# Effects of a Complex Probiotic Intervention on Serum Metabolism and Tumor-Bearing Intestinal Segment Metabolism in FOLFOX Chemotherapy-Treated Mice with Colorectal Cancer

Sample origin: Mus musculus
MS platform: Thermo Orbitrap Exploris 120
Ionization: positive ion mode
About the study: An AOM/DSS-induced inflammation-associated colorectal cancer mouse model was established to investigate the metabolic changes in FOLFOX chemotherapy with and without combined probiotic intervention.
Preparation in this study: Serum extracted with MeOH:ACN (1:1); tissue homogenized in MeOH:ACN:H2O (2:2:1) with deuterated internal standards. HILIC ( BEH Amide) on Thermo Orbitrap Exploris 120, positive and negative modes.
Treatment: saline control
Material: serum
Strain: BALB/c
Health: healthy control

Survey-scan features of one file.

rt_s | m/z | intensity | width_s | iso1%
97 | 90.297 | 1.0e6 | 6 | -
97 | 88.853 | 5.2e5 | 9 | -
97 | 89.962 | 2.3e5 | 9 | -
97 | 829.713 | 1.3e5 | 8 | -
97 | 471.556 | 1.6e5 | 6 | -
97 | 205.086 | 1.3e5 | 29 | -
97 | 301.139 | 1.3e5 | 6 | -
97 | 790.677 | 1.1e5 | 5 | -
98 | 781.621 | 1.8e6 | 12 | 51
98 | 394.295 | 6.8e5 | 9 | 25
98 | 386.326 | 1.7e5 | 7 | -
98 | 473.554 | 1.2e5 | 3 | -
98 | 90.073 | 1.2e5 | 7 | -
98 | 365.550 | 1.0e5 | 3 | -
98 | 687.201 | 9.6e4 | 15 | -
98 | 144.102 | 9.2e4 | 19 | -
98 | 279.231 | 8.9e4 | 3 | -
99 | 396.311 | 8.3e5 | 8 | 33
99 | 87.295 | 7.0e5 | 11 | -
99 | 464.386 | 2.9e5 | 7 | -
99 | 121.032 | 1.4e5 | 25 | -
99 | 712.984 | 1.3e5 | 5 | -
99 | 908.078 | 1.3e5 | 6 | -
99 | 130.065 | 7.0e5 | 5 | -
99 | 770.624 | 8.7e4 | 3 | -
100 | 78.175 | 1.2e6 | 3 | -
100 | 78.287 | 5.2e5 | 3 | -
100 | 114.055 | 1.8e5 | 13 | -
100 | 148.060 | 8.1e4 | 4 | -
100 | 343.041 | 7.6e4 | 5 | -
101 | 144.065 | 2.6e5 | 11 | -
101 | 128.071 | 3.4e5 | 25 | -
102 | 81.290 | 2.5e6 | 3 | -
102 | 81.066 | 1.4e6 | 3 | -
102 | 77.951 | 1.4e6 | 3 | -
102 | 79.230 | 1.3e6 | 7 | -
102 | 166.086 | 3.9e5 | 3 | -
102 | 84.081 | 3.8e5 | 42 | -
103 | 773.652 | 2.7e6 | 3 | 41
103 | 771.638 | 2.0e6 | 4 | 58
103 | 797.653 | 1.9e6 | 11 | 50
103 | 902.572 | 9.8e5 | 3 | -
103 | 737.991 | 7.8e5 | 3 | -
103 | 112.050 | 7.1e5 | 4 | -
103 | 84.181 | 7.0e5 | 3 | -
103 | 729.998 | 6.3e5 | 2 | -
103 | 358.979 | 5.8e5 | 3 | -
103 | 116.070 | 5.4e5 | 10 | -
103 | 84.405 | 4.1e5 | 4 | -
103 | 87.407 | 3.8e5 | 11 | -
103 | 360.976 | 3.8e5 | 2 | -
103 | 84.292 | 3.4e5 | 3 | -
103 | 81.401 | 2.9e6 | 4 | -
103 | 769.561 | 2.8e6 | 3 | 47
103 | 76.618 | 2.7e6 | 2 | -
103 | 580.433 | 2.4e6 | 4 | -
103 | 782.568 | 1.9e6 | 12 | 44
103 | 751.575 | 1.6e6 | 3 | 45
103 | 536.406 | 1.4e6 | 4 | 28
103 | 767.543 | 1.4e6 | 3 | -
103 | 81.177 | 1.4e6 | 5 | -
103 | 118.032 | 1.2e6 | 12 | -
103 | 115.086 | 9.6e5 | 6 | -
103 | 788.612 | 9.1e5 | 12 | -
103 | 166.072 | 8.3e5 | 4 | -
103 | 739.577 | 8.2e5 | 4 | 64
103 | 803.663 | 8.0e5 | 7 | -
103 | 851.638 | 7.9e5 | 3 | -
103 | 761.523 | 5.2e5 | 5 | -
103 | 358.295 | 4.9e5 | 4 | -
103 | 128.082 | 4.7e5 | 12 | -
103 | 808.583 | 4.6e5 | 7 | -
103 | 149.023 | 4.2e5 | 73 | -
103 | 80.842 | 3.6e5 | 3 | -
103 | 82.847 | 3.5e5 | 3 | -
103 | 130.050 | 3.4e5 | 11 | -
103 | 99.092 | 3.2e5 | 13 | -
103 | 170.079 | 3.1e5 | 3 | -
104 | 368.279 | 2.7e6 | 5 | 29
104 | 739.513 | 2.6e6 | 7 | -
104 | 298.114 | 1.3e6 | 4 | -
104 | 80.618 | 1.1e6 | 7 | -
104 | 126.066 | 1.1e6 | 5 | -
104 | 714.562 | 1.0e6 | 6 | -
104 | 713.557 | 8.0e5 | 7 | -
104 | 726.056 | 7.9e5 | 4 | -
104 | 699.541 | 7.8e5 | 7 | -
104 | 1084.823 | 7.4e5 | 3 | 117
104 | 281.149 | 7.1e5 | 2 | -
104 | 703.747 | 6.9e5 | 5 | -
104 | 81.513 | 6.4e5 | 4 | -
104 | 79.844 | 4.7e5 | 5 | -
104 | 392.279 | 4.5e5 | 5 | -
104 | 82.504 | 3.9e5 | 5 | -
104 | 356.279 | 3.5e5 | 4 | -
104 | 614.481 | 3.4e5 | 7 | -
105 | 79.733 | 1.1e6 | 5 | -
105 | 777.493 | 8.1e5 | 4 | 43
105 | 721.541 | 6.2e5 | 3 | -
105 | 1064.842 | 5.3e5 | 3 | 143
